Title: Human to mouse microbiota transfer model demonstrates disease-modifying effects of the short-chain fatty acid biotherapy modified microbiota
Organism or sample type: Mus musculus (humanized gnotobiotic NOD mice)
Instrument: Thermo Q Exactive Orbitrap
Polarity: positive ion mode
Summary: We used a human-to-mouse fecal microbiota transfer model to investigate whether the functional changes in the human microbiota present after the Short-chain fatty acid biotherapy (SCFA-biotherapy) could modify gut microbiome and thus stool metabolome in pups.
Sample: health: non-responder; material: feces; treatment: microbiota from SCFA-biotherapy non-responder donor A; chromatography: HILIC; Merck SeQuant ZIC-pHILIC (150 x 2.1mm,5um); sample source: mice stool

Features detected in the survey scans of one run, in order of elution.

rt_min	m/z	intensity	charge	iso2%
13.40	262.1405	4.4e6	-	-
13.40	192.1237	2.2e6	-	-
13.40	314.1447	1.2e6	-	-
13.40	217.1553	1.1e6	-	-
13.40	312.1564	1.0e6	-	-
13.40	288.1443	1.0e6	-	-
13.40	186.0880	1.0e6	-	-
13.41	256.0935	1.6e6	-	-
13.41	316.1584	1.3e6	-	-
13.41	401.1678	1.1e6	-	-
13.41	347.1571	1.1e6	-	-
13.43	464.2538	2.2e6	-	-
13.43	281.1119	1.5e6	-	-
13.43	348.0987	1.1e6	-	-
13.43	211.6061	1.1e6	-	-
13.45	326.1457	3.6e6	-	-
13.45	292.1539	1.7e6	-	-
13.46	310.1143	4.5e6	-	-
13.46	289.1392	2.7e6	-	-
13.46	442.1443	1.6e6	-	-
13.48	351.1581	3.0e6	-	-
13.48	305.0846	1.0e6	-	-
13.49	319.1502	2.5e6	-	-
13.49	255.1459	2.5e6	-	-
13.49	296.0996	2.2e6	-	-
13.49	401.2041	1.4e6	-	-
13.49	174.0879	1.0e6	-	-
13.51	323.1831	4.3e6	-	-
13.51	259.1025	3.1e6	-	-
13.51	284.1254	1.5e6	-	-
13.51	339.1550	1.4e6	-	-
13.51	349.1603	1.0e6	-	-
13.51	353.1187	9.5e5	-	-
13.52	260.1610	2.7e6	-	-
13.52	355.1495	1.4e6	-	-
13.52	233.0639	1.3e6	-	-
13.55	364.1991	3.3e6	-	-
13.55	399.1377	2.0e6	-	-
13.55	375.2239	1.4e6	-	-
13.55	333.2139	1.3e6	-	-
13.55	394.1619	1.1e6	-	-
13.55	436.2408	1.1e6	-	-
13.55	329.1323	1.1e6	-	-
13.55	363.1887	1.0e6	-	-
13.55	436.1934	9.5e5	-	-
13.55	354.2031	9.5e5	-	-
13.57	202.1193	2.9e6	-	-
13.57	287.1434	2.8e6	-	-
13.57	296.1609	2.6e6	-	-
13.57	402.1513	2.6e6	1	-
13.57	365.1066	2.5e6	-	-
13.58	343.1697	4.2e6	-	-
13.58	275.1606	2.3e6	-	-
13.58	357.1650	2.1e6	-	-
13.58	211.0585	1.8e6	-	-
13.58	361.2089	1.4e6	-	-
13.60	243.1457	3.9e6	-	-
13.60	377.1553	2.8e6	-	-
13.60	189.1240	2.1e6	-	-
13.60	325.1760	2.0e6	-	-
13.60	254.0779	1.5e6	-	-
13.61	346.1974	1.7e6	-	-
13.61	360.2249	1.5e6	-	-
13.61	335.1449	1.4e6	-	-
13.63	245.1250	2.2e6	-	-
13.63	217.0694	1.2e6	-	-
13.63	326.1720	1.2e6	-	-
13.64	290.1228	3.5e6	-	-
13.64	245.0638	1.5e6	-	-
13.66	399.1779	9.9e5	-	-
13.67	328.1379	1.2e6	-	-
13.67	162.6000	1.0e6	-	-
13.69	335.1620	1.7e6	-	-
13.69	267.1269	1.6e6	-	-
13.69	305.0777	1.3e6	-	-
13.69	248.1247	1.3e6	-	-
13.69	234.1091	1.1e6	-	-
13.69	247.0793	9.8e5	-	-
13.70	378.1770	4.4e6	-	-
13.70	150.0765	2.2e6	-	-
13.70	384.2136	1.7e6	-	-
13.70	188.1036	1.1e6	-	-
13.72	288.1211	1.9e6	-	-
13.74	307.1012	1.3e6	-	-
13.75	240.0977	1.4e6	-	-
13.75	294.1818	1.4e6	-	-
13.75	300.1673	1.1e6	-	-
13.77	130.0866	4.8e6	-	-
13.77	132.0658	4.5e6	-	-
13.77	218.1142	2.5e6	-	-
13.77	122.0239	1.6e6	-	-
13.77	345.1784	1.1e6	-	-
13.78	330.1315	3.4e6	-	-
13.78	274.1043	2.9e6	-	-
13.78	135.0556	2.3e6	-	-
13.78	205.1189	1.9e6	-	-
13.78	112.0395	1.4e6	-	-
13.78	197.6031	9.6e5	-	-
13.80	145.1088	1.2e6	-	-
13.80	141.0379	1.1e6	-	-
